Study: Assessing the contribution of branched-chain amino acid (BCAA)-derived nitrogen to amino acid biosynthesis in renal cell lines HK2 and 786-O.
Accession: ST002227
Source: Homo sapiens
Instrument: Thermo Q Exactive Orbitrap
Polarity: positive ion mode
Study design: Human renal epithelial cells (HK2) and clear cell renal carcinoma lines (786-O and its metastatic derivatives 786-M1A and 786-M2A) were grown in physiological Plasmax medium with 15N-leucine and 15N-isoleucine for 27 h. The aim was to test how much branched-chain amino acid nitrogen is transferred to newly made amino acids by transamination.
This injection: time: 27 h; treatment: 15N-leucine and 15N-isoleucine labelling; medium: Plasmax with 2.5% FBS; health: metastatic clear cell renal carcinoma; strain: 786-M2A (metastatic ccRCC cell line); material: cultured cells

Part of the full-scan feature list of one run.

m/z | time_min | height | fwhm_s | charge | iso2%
390.830 | 17.72 | 2.1e5 | 15 | - | -
420.853 | 17.72 | 2.0e5 | 12 | - | -
618.767 | 17.72 | 1.7e5 | 14 | - | -
520.810 | 17.72 | 1.5e5 | 5 | - | -
138.919 | 17.72 | 1.5e5 | 8 | - | -
582.810 | 17.72 | 1.5e5 | 8 | - | -
436.827 | 17.72 | 1.4e5 | 9 | - | -
662.729 | 17.72 | 1.4e5 | 5 | - | -
243.120 | 17.72 | 1.3e5 | 8 | - | -
480.792 | 17.72 | 1.2e5 | 9 | - | -
412.847 | 17.74 | 9.6e5 | 13 | - | -
284.875 | 17.74 | 7.0e5 | 14 | - | -
388.803 | 17.74 | 5.0e5 | 10 | - | -
80.954 | 17.74 | 3.9e5 | 18 | - | -
284.837 | 17.74 | 3.4e5 | 13 | - | -
374.827 | 17.74 | 3.3e5 | 11 | - | -
642.810 | 17.74 | 3.2e5 | 10 | - | -
428.821 | 17.74 | 3.1e5 | 13 | - | -
596.785 | 17.74 | 3.0e5 | 9 | - | -
680.766 | 17.74 | 2.9e5 | 7 | - | -
574.803 | 17.74 | 2.8e5 | 12 | - | -
450.803 | 17.74 | 2.4e5 | 10 | - | -
474.847 | 17.74 | 2.2e5 | 11 | - | -
534.785 | 17.74 | 2.2e5 | 10 | - | -
472.785 | 17.74 | 1.9e5 | 9 | - | -
330.863 | 17.74 | 1.8e5 | 10 | - | -
199.093 | 17.74 | 1.7e5 | 8 | - | -
560.828 | 17.74 | 1.6e5 | 8 | - | -
242.878 | 17.74 | 1.6e5 | 17 | - | -
185.953 | 17.74 | 1.5e5 | 9 | - | -
600.730 | 17.74 | 1.3e5 | 8 | - | -
202.891 | 17.76 | 5.7e5 | 14 | - | -
366.821 | 17.76 | 5.1e5 | 12 | - | -
244.883 | 17.76 | 4.8e5 | 14 | - | -
96.927 | 17.76 | 3.5e5 | 14 | - | -
324.859 | 17.76 | 3.5e5 | 14 | - | -
512.803 | 17.76 | 3.0e5 | 10 | - | -
122.945 | 17.76 | 2.2e5 | 15 | - | -
324.829 | 17.76 | 2.1e5 | 9 | - | -
390.865 | 17.76 | 1.7e5 | 11 | - | -
298.812 | 17.76 | 1.5e5 | 11 | - | -
406.804 | 17.76 | 1.4e5 | 8 | - | -
702.748 | 17.76 | 1.2e5 | 10 | - | -
164.897 | 17.76 | 9.9e4 | 11 | - | -
322.831 | 17.78 | 7.5e5 | 12 | - | -
216.867 | 17.78 | 5.2e5 | 11 | - | -
284.866 | 17.78 | 4.7e5 | 18 | - | -
178.873 | 17.78 | 4.1e5 | 13 | - | -
144.879 | 17.78 | 1.6e5 | 18 | - | -
144.937 | 17.78 | 1.4e5 | 9 | - | -
390.801 | 17.78 | 1.2e5 | 7 | - | -
218.865 | 17.78 | 1.1e5 | 11 | - | -
144.914 | 17.78 | 8.8e4 | 10 | - | -
344.839 | 17.81 | 2.7e5 | 11 | - | -
180.903 | 17.81 | 2.6e5 | 17 | - | -
300.840 | 17.81 | 1.8e5 | 13 | - | -
260.857 | 17.81 | 1.8e5 | 10 | - | -
382.795 | 17.81 | 1.2e5 | 7 | - | -
340.833 | 17.81 | 1.1e5 | 14 | - | -
444.769 | 17.81 | 9.0e4 | 7 | - | -
364.963 | 17.83 | 4.9e5 | 27 | - | -
234.869 | 17.83 | 1.9e5 | 13 | - | -
144.935 | 17.83 | 1.5e5 | 13 | - | -
255.062 | 17.83 | 1.0e5 | 23 | - | -
182.948 | 17.83 | 9.7e4 | 52 | - | -
152.923 | 17.83 | 9.2e4 | 15 | - | -
104.070 | 17.85 | 9.9e5 | 13 | - | -
258.887 | 17.85 | 1.5e5 | 15 | - | -
219.929 | 17.85 | 1.4e5 | 18 | - | -
156.945 | 17.85 | 9.3e4 | 14 | - | -
196.938 | 17.85 | 8.5e4 | 9 | - | -
136.075 | 17.87 | 9.3e5 | 11 | - | -
218.895 | 17.87 | 6.0e5 | 22 | - | -
366.960 | 17.87 | 4.8e5 | 28 | - | -
252.048 | 17.87 | 4.1e5 | 66 | - | -
178.902 | 17.87 | 3.0e5 | 20 | - | -
368.957 | 17.87 | 1.8e5 | 27 | - | -
144.976 | 17.87 | 1.2e5 | 15 | - | -
222.917 | 17.87 | 9.3e4 | 11 | - | -
96.957 | 17.89 | 3.0e5 | 97 | - | -
245.978 | 17.89 | 1.3e5 | 23 | - | -
177.976 | 17.89 | 9.4e4 | 37 | - | -
112.931 | 17.89 | 8.9e4 | 17 | - | -
158.921 | 17.89 | 8.6e4 | 14 | - | -
232.040 | 17.93 | 6.1e5 | 85 | - | -
288.006 | 17.93 | 1.3e5 | 20 | - | -
243.980 | 17.96 | 7.4e5 | 25 | - | -
277.094 | 17.96 | 4.3e5 | 75 | - | -
332.161 | 17.98 | 2.0e5 | 75 | - | -
218.186 | 17.98 | 1.4e5 | 34 | - | -
184.073 | 17.98 | 1.3e5 | 64 | - | -
251.054 | 18.00 | 3.5e5 | 64 | - | -
198.922 | 18.00 | 2.7e5 | 25 | - | -
122.006 | 18.04 | 9.8e4 | 71 | - | -
326.208 | 18.06 | 1.3e5 | 61 | - | -
160.180 | 18.10 | 2.5e5 | 218 | - | -
136.075 | 18.12 | 8.9e5 | 18 | - | -
89.107 | 18.12 | 5.0e5 | 73 | - | -
272.032 | 18.12 | 1.5e5 | 68 | - | -
137.071 | 18.12 | 1.2e5 | 78 | - | -
220.169 | 18.19 | 8.6e4 | 124 | - | -
388.226 | 18.23 | 1.2e5 | 63 | - | -
212.104 | 18.23 | 1.2e5 | 37 | - | -
710.644 | 18.25 | 1.2e5 | 16 | - | -
129.138 | 18.27 | 9.6e5 | 196 | - | -
136.075 | 18.27 | 9.3e5 | 8 | - | -
98.984 | 18.27 | 8.6e5 | 35 | - | -
203.223 | 18.27 | 3.2e5 | 208 | - | -
212.106 | 18.31 | 9.9e4 | 10 | - | -
187.999 | 18.31 | 8.8e4 | 124 | - | -
710.644 | 18.40 | 1.2e5 | 11 | - | -
710.075 | 18.50 | 1.1e5 | 24 | - | -
136.075 | 18.61 | 1.0e6 | 38 | - | -
158.165 | 18.63 | 3.2e5 | 67 | - | -
98.984 | 18.65 | 8.7e5 | 22 | - | -
618.569 | 18.65 | 1.2e5 | 26 | - | -
618.820 | 18.65 | 1.2e5 | 18 | - | -
132.102 | 18.68 | 1.2e5 | 156 | - | -
304.264 | 18.68 | 8.5e4 | 19 | - | -
98.984 | 18.74 | 8.5e5 | 15 | - | -
88.075 | 18.76 | 9.7e5 | 95 | - | -
199.179 | 18.78 | 9.8e4 | 72 | - | -
709.932 | 18.87 | 1.4e5 | 10 | - | -
374.856 | 18.93 | 1.7e5 | 80 | - | -
414.849 | 18.93 | 1.2e5 | 91 | - | -
124.041 | 18.93 | 1.1e5 | 45 | - | -
710.217 | 18.95 | 9.7e4 | 8 | - | -
98.984 | 19.04 | 8.2e5 | 8 | - | -
212.104 | 19.06 | 1.4e5 | 60 | - | -
212.105 | 19.08 | 1.6e5 | 55 | - | -
212.064 | 19.08 | 1.0e5 | 9 | - | -
710.645 | 19.08 | 8.7e4 | 18 | - | -
136.075 | 19.10 | 9.8e5 | 14 | - | -
304.265 | 19.10 | 9.8e4 | 40 | - | -
212.086 | 19.12 | 1.5e5 | 48 | - | -
618.819 | 19.15 | 1.1e5 | 22 | - | -
710.788 | 19.17 | 1.1e5 | 44 | - | -
618.943 | 19.17 | 1.0e5 | 13 | - | -
137.059 | 19.21 | 1.2e5 | 175 | - | -
173.092 | 19.28 | 1.0e5 | 57 | - | -
88.075 | 19.30 | 9.0e5 | 10 | - | -
114.055 | 19.30 | 8.8e4 | 97 | - | -
130.142 | 19.30 | 8.5e4 | 142 | - | -
271.143 | 19.42 | 1.2e5 | 22 | - | -
136.075 | 19.45 | 9.7e5 | 15 | - | -
88.075 | 19.45 | 8.3e5 | 6 | - | -
304.264 | 19.45 | 8.4e4 | 16 | - | -
127.111 | 19.47 | 1.4e5 | 155 | - | -
136.075 | 19.51 | 9.6e5 | 5 | - | -
223.050 | 19.53 | 1.3e5 | 203 | - | -
707.078 | 19.53 | 1.1e5 | 12 | - | -
304.265 | 19.57 | 9.6e4 | 25 | - | -
618.944 | 19.57 | 9.4e4 | 22 | - | -
88.075 | 19.60 | 9.5e5 | 6 | - | -
212.104 | 19.60 | 1.7e5 | 22 | - | -
710.645 | 19.60 | 1.1e5 | 35 | - | -
199.179 | 19.60 | 9.3e4 | 13 | - | -
98.984 | 19.62 | 9.1e5 | 26 | - | -
143.039 | 19.62 | 7.8e5 | 93 | - | -
132.076 | 19.62 | 1.5e5 | 5 | - | -
212.127 | 19.62 | 1.2e5 | 35 | - | -
212.065 | 19.62 | 1.2e5 | 10 | - | -
104.107 | 19.62 | 9.1e4 | 129 | - | -
181.028 | 19.64 | 1.3e5 | 185 | - | -
102.127 | 19.71 | 6.6e5 | 50 | - | -
164.066 | 19.73 | 7.2e5 | 216 | 1 | -
157.028 | 19.73 | 2.5e5 | 206 | - | -
215.164 | 19.77 | 1.5e5 | 225 | - | -
88.075 | 19.79 | 9.4e5 | 8 | - | -
98.984 | 19.79 | 8.5e5 | 9 | - | -
710.787 | 19.83 | 1.3e5 | 22 | - | -
212.061 | 19.83 | 9.9e4 | 31 | - | -
143.010 | 19.83 | 8.8e4 | 59 | - | -
212.105 | 19.85 | 1.8e5 | 15 | - | -
212.081 | 19.85 | 9.9e4 | 22 | - | -
98.984 | 19.90 | 8.9e5 | 12 | - | -
136.075 | 19.92 | 9.7e5 | 25 | - | -
199.179 | 19.94 | 9.7e4 | 36 | - | -
136.075 | 20.05 | 1.0e6 | 14 | - | -
143.039 | 20.05 | 8.5e5 | 22 | - | -
88.075 | 20.09 | 9.5e5 | 6 | - | -
98.984 | 20.11 | 8.8e5 | 19 | - | -
116.002 | 20.14 | 1.5e5 | 165 | - | -
212.032 | 20.20 | 1.3e5 | 92 | - | -
198.000 | 20.20 | 8.6e4 | 124 | - | -
159.007 | 20.24 | 9.6e4 | 112 | - | -
236.896 | 20.26 | 1.1e5 | 129 | - | -
332.278 | 20.31 | 3.6e5 | 144 | - | -
122.081 | 20.31 | 2.0e5 | 232 | - | -
304.233 | 20.31 | 8.8e4 | 53 | - | -
88.075 | 20.35 | 9.3e5 | 23 | - | -
256.058 | 20.35 | 1.1e5 | 119 | - | -
98.984 | 20.37 | 9.1e5 | 10 | - | -
166.064 | 20.37 | 1.3e5 | 160 | - | -
212.985 | 20.37 | 9.8e4 | 17 | - | -
125.038 | 20.39 | 1.2e5 | 184 | - | -
289.227 | 20.39 | 1.2e5 | 119 | - | -
199.179 | 20.39 | 9.9e4 | 14 | - | -
376.059 | 20.39 | 9.6e4 | 99 | - | -
462.145 | 20.41 | 2.1e5 | 234 | - | -
166.046 | 20.41 | 1.7e5 | 173 | - | -
304.265 | 20.41 | 1.1e5 | 34 | - | -
156.076 | 20.41 | 8.8e4 | 153 | - | -
132.076 | 20.43 | 3.1e5 | 5 | - | -
258.109 | 20.43 | 1.4e5 | 10 | - | -
162.112 | 20.43 | 1.3e5 | 12 | - | -
100.039 | 20.46 | 1.1e5 | 244 | - | -
136.075 | 20.48 | 1.1e6 | 31 | - | -
140.997 | 20.48 | 2.8e5 | 173 | - | -
171.137 | 20.50 | 1.0e5 | 89 | - | -
120.023 | 20.52 | 1.5e5 | 95 | - | -
212.128 | 20.52 | 1.2e5 | 14 | - | -
126.052 | 20.52 | 9.4e4 | 70 | - | -
124.097 | 20.59 | 1.5e5 | 108 | - | -
141.051 | 20.61 | 2.3e5 | 176 | - | -
123.040 | 20.63 | 7.5e5 | 206 | 1 | -
212.084 | 20.63 | 2.1e5 | 149 | - | -
374.062 | 20.65 | 3.2e5 | 149 | - | -
284.196 | 20.65 | 2.5e5 | 139 | - | -
197.016 | 20.65 | 1.1e5 | 93 | - | -
372.065 | 20.67 | 3.0e5 | 149 | - | -
236.072 | 20.67 | 2.8e5 | 116 | - | -
199.179 | 20.67 | 8.9e4 | 20 | - | -
143.039 | 20.69 | 9.6e5 | 37 | 1 | -
145.018 | 20.69 | 9.7e4 | 49 | - | -
119.039 | 20.72 | 3.2e5 | 137 | - | -
304.265 | 20.72 | 1.0e5 | 5 | - | -
98.984 | 20.74 | 8.7e5 | 16 | - | -
214.098 | 20.76 | 2.5e5 | 197 | - | -
216.066 | 20.78 | 8.3e5 | 126 | - | -
193.094 | 20.78 | 2.0e5 | 68 | - | -
235.080 | 20.80 | 4.7e5 | 82 | - | -
445.164 | 20.89 | 1.3e5 | 28 | - | -
275.103 | 20.89 | 1.2e5 | 68 | - | -
129.091 | 20.91 | 8.6e4 | 70 | - | -
244.154 | 20.93 | 9.9e4 | 128 | - | -
88.075 | 20.95 | 9.0e5 | 26 | - | -
199.179 | 20.95 | 8.9e4 | 13 | - | -
326.991 | 20.95 | 8.5e4 | 11 | - | -
98.984 | 20.97 | 8.5e5 | 14 | - | -
136.075 | 21.02 | 1.1e6 | 19 | - | -
182.023 | 21.02 | 7.4e5 | 208 | - | -
236.112 | 21.02 | 5.7e5 | 248 | - | -
213.094 | 21.02 | 1.9e5 | 200 | - | -
163.029 | 21.02 | 9.4e4 | 75 | - | -
166.975 | 21.02 | 8.9e4 | 17 | - | -
139.050 | 21.04 | 1.4e5 | 34 | - | -
134.081 | 21.04 | 1.0e5 | 185 | - | -
212.108 | 21.06 | 9.7e4 | 63 | - | -
195.087 | 21.10 | 4.9e5 | 210 | - | -
196.080 | 21.12 | 3.0e5 | 183 | - | -
202.068 | 21.12 | 1.4e5 | 26 | - | -
684.202 | 21.12 | 9.3e4 | 6 | - | -
188.091 | 21.12 | 8.8e4 | 63 | - | -
212.084 | 21.14 | 2.3e5 | 87 | - | -
143.106 | 21.14 | 1.5e5 | 226 | - | -
288.224 | 21.17 | 9.9e5 | 292 | - | -
306.253 | 21.17 | 2.8e5 | 250 | - | -
556.440 | 21.17 | 1.2e5 | 17 | - | -
112.120 | 21.19 | 2.5e5 | 270 | - | -
570.456 | 21.19 | 1.8e5 | 22 | 1 | -
512.414 | 21.19 | 1.6e5 | 12 | - | -
212.064 | 21.19 | 1.2e5 | 16 | - | -
88.075 | 21.21 | 1.0e6 | 18 | - | -
468.388 | 21.21 | 2.3e5 | 17 | - | -
141.091 | 21.21 | 2.0e5 | 247 | - | -
212.128 | 21.21 | 1.5e5 | 7 | - | -
343.294 | 21.21 | 1.1e5 | 22 | - | -
614.482 | 21.21 | 9.9e4 | 19 | - | -
232.190 | 21.23 | 5.9e5 | 30 | 1 | -
526.430 | 21.23 | 2.6e5 | 14 | - | -
159.065 | 21.23 | 2.5e5 | 247 | - | -
106.086 | 21.23 | 2.5e5 | 279 | - | -
254.173 | 21.23 | 2.0e5 | 39 | - | -
424.362 | 21.25 | 3.0e5 | 15 | 1 | -
187.144 | 21.25 | 8.5e4 | 69 | - | -
496.419 | 21.27 | 1.9e5 | 17 | - | -
540.446 | 21.27 | 1.5e5 | 17 | - | -
271.201 | 21.27 | 1.3e5 | 22 | - | -
584.472 | 21.27 | 9.1e4 | 14 | - | -
438.378 | 21.30 | 4.9e5 | 14 | 1 | -
482.404 | 21.30 | 3.4e5 | 15 | 1 | -
332.161 | 21.30 | 2.4e5 | 17 | 1 | -
282.203 | 21.30 | 2.0e5 | 21 | - | -
283.164 | 21.30 | 1.8e5 | 96 | - | -
161.096 | 21.30 | 1.7e5 | 31 | - | -
293.221 | 21.30 | 1.3e5 | 18 | - | -
177.112 | 21.30 | 1.3e5 | 280 | - | -
406.221 | 21.30 | 1.2e5 | 19 | - | -
527.434 | 21.30 | 9.2e4 | 10 | - | -
316.187 | 21.32 | 9.1e5 | 22 | 1 | -
260.221 | 21.32 | 5.8e5 | 21 | 1 | -
251.175 | 21.32 | 4.3e5 | 39 | - | -
380.336 | 21.32 | 3.3e5 | 13 | 1 | -
452.393 | 21.32 | 2.3e5 | 17 | 1 | -
313.190 | 21.32 | 1.8e5 | 18 | - | -
234.185 | 21.32 | 1.3e5 | 22 | - | -
377.325 | 21.32 | 8.9e4 | 6 | - | -
394.352 | 21.34 | 5.0e5 | 15 | 1 | -
172.133 | 21.34 | 2.2e5 | 80 | - | -
348.028 | 21.34 | 1.9e5 | 271 | - | -
220.133 | 21.34 | 1.9e5 | 21 | - | -
212.164 | 21.34 | 1.1e5 | 32 | - | -
252.159 | 21.34 | 9.3e4 | 59 | - | -
227.200 | 21.34 | 8.5e4 | 40 | - | -
98.984 | 21.36 | 1.1e6 | 31 | - | -
326.208 | 21.36 | 2.2e5 | 15 | - | -
330.217 | 21.36 | 1.2e5 | 23 | - | -
252.003 | 21.36 | 1.1e5 | 83 | - | -
350.325 | 21.38 | 3.7e5 | 16 | 1 | -
408.367 | 21.38 | 2.8e5 | 14 | 1 | -
336.310 | 21.38 | 2.3e5 | 17 | - | -
329.025 | 21.38 | 1.1e5 | 360 | - | -
226.180 | 21.38 | 1.1e5 | 43 | - | -
327.027 | 21.38 | 9.7e4 | 379 | - | -
212.061 | 21.38 | 9.1e4 | 48 | - | -
212.081 | 21.38 | 8.7e4 | 56 | - | -
212.105 | 21.40 | 1.7e5 | 29 | - | -
230.247 | 21.40 | 1.5e5 | 18 | - | -
328.988 | 21.40 | 8.8e4 | 42 | - | -
121.966 | 21.42 | 1.8e5 | 96 | - | -
180.101 | 21.42 | 1.8e5 | 52 | - | -
85.051 | 21.42 | 1.8e5 | 83 | - | -
209.164 | 21.42 | 1.5e5 | 26 | - | -
154.122 | 21.42 | 1.4e5 | 45 | - | -
123.964 | 21.42 | 1.0e5 | 52 | - | -
227.175 | 21.42 | 9.1e4 | 27 | - | -
338.265 | 21.45 | 7.6e5 | 14 | 1 | -
364.341 | 21.45 | 2.4e5 | 12 | - | -
196.169 | 21.45 | 1.1e5 | 31 | - | -
278.211 | 21.45 | 1.1e5 | 16 | - | -
150.026 | 21.45 | 1.0e5 | 62 | - | -
235.180 | 21.45 | 1.0e5 | 22 | - | -
250.118 | 21.45 | 9.5e4 | 35 | - | -
258.278 | 21.47 | 2.3e5 | 14 | - | -
238.180 | 21.47 | 2.0e5 | 36 | - | -
306.299 | 21.47 | 1.3e5 | 21 | - | -
326.987 | 21.47 | 1.1e5 | 125 | - | -
354.239 | 21.47 | 9.4e4 | 10 | - | -
264.252 | 21.47 | 8.8e4 | 70 | - | -
290.185 | 21.49 | 3.5e5 | 22 | 1 | -
244.226 | 21.49 | 2.4e5 | 13 | - | -
301.140 | 21.49 | 1.7e5 | 19 | - | -
202.180 | 21.51 | 3.8e5 | 85 | - | -
208.169 | 21.51 | 1.6e5 | 26 | - | -
366.297 | 21.51 | 1.2e5 | 13 | - | -
292.284 | 21.51 | 1.2e5 | 22 | - | -
248.175 | 21.51 | 9.5e4 | 20 | - | -
289.273 | 21.51 | 8.6e4 | 17 | - | -
224.164 | 21.51 | 8.6e4 | 34 | - | -
344.315 | 21.53 | 2.7e5 | 16 | 1 | -
205.085 | 21.53 | 1.9e5 | 26 | - | -
272.258 | 21.53 | 1.4e5 | 18 | - | -
228.195 | 21.53 | 8.9e4 | 52 | - | -
215.094 | 21.55 | 1.4e5 | 145 | - | -
315.252 | 21.58 | 9.4e4 | 27 | - | -
186.185 | 21.58 | 9.0e4 | 21 | - | -
98.984 | 21.60 | 9.3e5 | 31 | - | -
200.200 | 21.60 | 2.5e5 | 18 | - | -
144.976 | 21.60 | 9.2e4 | 36 | - | -
247.180 | 21.64 | 1.4e5 | 16 | - | -
306.245 | 21.64 | 1.0e5 | 35 | - | -
222.184 | 21.64 | 1.0e5 | 20 | - | -
220.169 | 21.66 | 9.2e5 | 20 | 1 | -
179.106 | 21.66 | 9.4e4 | 90 | - | -
130.966 | 21.68 | 1.8e5 | 54 | - | -
228.232 | 21.68 | 1.2e5 | 22 | - | -
250.987 | 21.73 | 2.2e5 | 36 | - | -
139.123 | 21.73 | 1.1e5 | 29 | - | -
136.075 | 21.77 | 8.8e5 | 9 | - | -
419.314 | 21.77 | 1.5e5 | 36 | - | -
144.976 | 21.79 | 1.1e5 | 32 | - | -
195.185 | 21.90 | 9.1e4 | 16 | - | -
181.169 | 21.92 | 1.2e5 | 26 | - | -
373.235 | 22.05 | 1.0e5 | 23 | - | -
98.984 | 22.07 | 8.7e5 | 21 | - | -
212.105 | 22.07 | 1.4e5 | 30 | - | -
372.231 | 22.12 | 3.6e5 | 21 | - | -
144.976 | 22.14 | 9.7e4 | 26 | - | -
151.032 | 22.16 | 1.1e6 | 36 | 1 | -
462.360 | 22.29 | 8.9e4 | 74 | - | -
144.988 | 22.35 | 1.1e5 | 106 | - | -
212.105 | 22.35 | 1.0e5 | 18 | - | -
212.086 | 22.46 | 9.7e4 | 17 | - | -
98.984 | 22.53 | 8.4e5 | 14 | - | -
144.976 | 22.61 | 1.1e5 | 45 | - | -
212.105 | 22.70 | 1.1e5 | 31 | - | -
144.976 | 22.72 | 9.8e4 | 26 | - | -
358.215 | 22.76 | 1.5e5 | 34 | - | -
98.984 | 22.83 | 7.8e5 | 23 | - | -
315.300 | 22.96 | 1.7e5 | 26 | - | -
98.984 | 23.09 | 7.8e5 | 9 | - | -
144.986 | 23.09 | 2.4e5 | 8 | - | -
144.976 | 23.22 | 1.0e5 | 25 | - | -
212.084 | 23.22 | 9.3e4 | 58 | - | -
98.984 | 23.32 | 7.3e5 | 19 | - | -
144.976 | 23.39 | 1.0e5 | 50 | - | -
212.105 | 23.45 | 8.6e4 | 27 | - | -
136.075 | 23.56 | 8.1e5 | 21 | - | -
304.299 | 23.60 | 9.6e5 | 32 | 1 | -
98.984 | 23.62 | 7.3e5 | 12 | - | -
98.984 | 23.71 | 6.8e5 | 7 | - | -
98.984 | 23.84 | 7.4e5 | 15 | - | -
144.976 | 23.86 | 9.0e4 | 15 | - | -
98.984 | 24.12 | 7.0e5 | 9 | - | -
144.976 | 24.16 | 9.7e4 | 19 | - | -
212.084 | 24.18 | 8.6e4 | 30 | - | -
98.984 | 24.38 | 6.5e5 | 15 | - | -
144.976 | 24.38 | 9.5e4 | 31 | - | -
111.066 | 24.51 | 9.3e5 | 198 | - | -
98.984 | 24.70 | 7.0e5 | 21 | - | -
98.984 | 24.85 | 6.2e5 | 8 | - | -
